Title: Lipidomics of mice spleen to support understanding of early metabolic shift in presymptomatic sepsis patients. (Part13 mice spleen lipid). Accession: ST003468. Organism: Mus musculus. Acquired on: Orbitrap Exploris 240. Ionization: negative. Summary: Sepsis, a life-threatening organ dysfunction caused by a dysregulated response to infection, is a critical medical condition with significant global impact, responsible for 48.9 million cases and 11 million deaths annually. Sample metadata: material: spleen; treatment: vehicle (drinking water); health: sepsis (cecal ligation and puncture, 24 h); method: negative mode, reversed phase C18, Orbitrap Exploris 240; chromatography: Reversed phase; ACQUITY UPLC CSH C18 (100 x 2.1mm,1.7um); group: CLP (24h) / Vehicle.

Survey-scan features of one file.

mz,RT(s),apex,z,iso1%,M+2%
778.575,816,2.9e6,1,54,-
1173.290,817,1.8e8,1,111,-
223.028,817,5.6e7,-,-,-
239.060,817,5.4e7,-,-,-
313.078,817,2.9e7,1,21,12
857.675,817,2.4e7,1,52,16
1165.261,817,1.2e7,1,65,44
1164.264,817,8.9e6,-,-,-
202.079,817,7.5e6,1,12,-
1163.264,817,7.3e6,-,-,-
224.027,817,6.4e6,1,8,-
240.059,817,6.4e6,1,8,-
1243.264,817,6.2e6,1,86,63
241.056,817,5.1e6,-,-,-
225.025,817,5.0e6,-,-,-
297.047,817,4.9e6,1,21,13
387.097,817,4.7e6,1,30,-
1190.282,817,4.2e6,1,104,-
925.662,817,2.8e6,1,54,20
1199.287,817,1.5e6,1,95,-
1242.277,818,4.8e6,-,-,-
1241.276,818,3.6e6,-,-,-
1085.127,818,3.3e6,1,88,92
203.087,818,2.2e6,-,-,-
1175.183,818,5.1e6,1,113,-
1115.212,819,2.2e7,1,103,103
1025.161,819,1.3e7,1,93,93
815.178,819,1.3e7,1,81,66
743.139,819,7.9e6,1,76,60
831.659,819,5.8e6,1,54,13
905.228,819,2.2e6,-,-,-
906.229,819,2.0e6,1,76,-
593.122,819,1.9e6,1,53,33
1229.204,820,2.6e6,1,108,-
1097.202,820,1.6e6,1,85,108
1154.187,820,1.4e6,-,-,-
1151.188,820,1.4e6,1,99,-
1161.226,821,1.5e6,1,102,56
815.178,826,1.8e7,1,78,66
593.122,826,1.1e7,1,52,37
905.228,826,1.0e7,1,92,80
941.205,826,4.6e6,1,82,104
1019.221,826,4.6e6,1,97,81
1028.160,826,3.7e6,1,58,-
968.225,826,2.8e6,1,90,68
743.139,827,3.9e6,1,64,53
639.128,827,3.6e6,1,57,45
1217.134,827,2.7e6,1,107,-
1153.188,827,1.7e6,-,-,-
1221.130,827,1.4e6,-,-,-
1055.245,831,4.6e6,1,100,99
1235.144,831,3.1e6,1,108,-
1169.237,831,2.0e6,-,-,-
1093.220,831,1.9e6,1,76,49
1091.221,831,1.4e6,1,109,-
854.672,832,1.2e7,1,55,17
965.195,832,1.1e7,1,94,81
875.144,832,3.2e6,1,84,77
844.643,832,2.7e6,1,65,48
922.659,832,2.4e6,1,61,14
859.690,832,1.8e6,1,53,18
828.656,833,3.5e6,1,54,16
680.575,834,2.7e6,1,53,36
707.594,834,1.8e6,1,43,-
690.604,835,9.0e6,1,48,12
743.139,836,2.0e7,1,74,52
965.195,836,1.7e7,1,88,82
1056.245,836,1.5e7,1,85,60
1055.245,836,1.4e7,-,-,-
875.144,836,3.5e6,1,88,74
1247.309,837,1.2e8,1,117,-
223.028,837,3.0e7,-,-,-
313.078,837,2.4e7,1,20,14
239.060,837,2.3e7,-,-,-
1025.161,837,1.3e7,1,95,95
1239.279,837,1.1e7,1,76,62
1237.280,837,8.4e6,1,100,-
202.079,837,6.6e6,1,11,-
567.088,837,5.0e6,1,50,38
297.047,837,5.0e6,-,-,-
1264.297,837,4.1e6,1,125,-
1317.281,837,3.6e6,1,101,99
224.027,837,3.6e6,1,12,-
387.097,837,3.3e6,1,26,17
1099.201,837,2.9e6,1,50,35
225.025,837,2.6e6,-,-,-
1097.201,837,2.4e6,1,104,-
240.059,837,2.4e6,1,14,-
1315.294,837,2.2e6,1,128,-
241.057,837,2.2e6,-,-,-
203.087,837,1.9e6,-,-,-
521.082,837,1.7e6,1,42,24
1115.212,837,2.6e7,1,103,106
1329.169,837,1.5e6,1,86,56
1203.174,839,1.9e6,1,99,102
1179.176,839,1.5e6,1,49,28
1277.101,839,1.4e6,1,111,-
1085.128,842,5.1e6,1,96,96
461.116,842,4.2e6,1,39,27
1157.167,842,3.1e6,1,99,102
